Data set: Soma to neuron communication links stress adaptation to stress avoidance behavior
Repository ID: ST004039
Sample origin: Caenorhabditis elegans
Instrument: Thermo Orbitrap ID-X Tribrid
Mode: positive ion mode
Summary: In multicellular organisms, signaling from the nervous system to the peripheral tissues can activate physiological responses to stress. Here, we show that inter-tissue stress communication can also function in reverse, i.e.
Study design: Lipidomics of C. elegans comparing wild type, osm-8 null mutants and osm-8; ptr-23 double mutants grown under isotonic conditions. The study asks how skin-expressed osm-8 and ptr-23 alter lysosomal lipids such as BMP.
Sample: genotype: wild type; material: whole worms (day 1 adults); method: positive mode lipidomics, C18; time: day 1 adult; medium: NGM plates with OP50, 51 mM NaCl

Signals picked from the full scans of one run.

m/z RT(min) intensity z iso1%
402.3941 4.93 7.4e5 1 26
357.3363 4.93 6.0e5 1 20
552.4023 4.93 5.9e5 1 21
279.3045 4.93 5.9e5 - -
297.3152 4.93 3.0e5 - -
339.3257 4.93 2.5e5 - -
476.2853 4.93 2.4e5 - -
408.2591 4.95 5.4e5 1 20
295.2995 4.95 4.6e5 - -
455.3342 4.95 4.3e5 1 20
400.3785 4.95 2.6e5 - -
355.3206 4.95 1.9e5 - -
360.2321 4.98 7.5e5 1 27
464.2853 4.98 3.7e5 - -
862.5591 4.98 3.4e5 1 58
466.3009 4.98 2.1e5 - -
284.2948 5.00 6.2e5 1 21
480.3448 5.03 1.1e6 - -
820.5487 5.06 1.1e6 1 54
412.4148 5.06 3.4e5 - -
800.5440 5.06 2.0e5 1 52
529.3444 5.08 2.1e5 - -
399.3257 5.11 3.1e5 - -
280.1624 5.11 2.4e5 - -
294.1911 5.11 2.0e5 - -
510.3553 5.13 1.8e6 1 30
482.3604 5.13 5.4e5 - -
824.5438 5.16 6.7e5 1 43
492.4046 5.16 2.9e5 - -
796.5487 5.16 2.4e5 1 52
710.4755 5.16 2.3e5 1 52
464.3733 5.16 2.2e5 - -
806.5336 5.16 2.1e5 1 61
776.5436 5.16 1.6e5 1 58
744.4323 5.18 7.8e5 1 54
393.2907 5.18 3.4e5 - -
814.5595 5.18 2.8e5 1 57
757.4275 5.18 2.4e5 1 59
290.1962 5.18 2.1e5 - -
823.2073 5.18 1.6e5 3 151
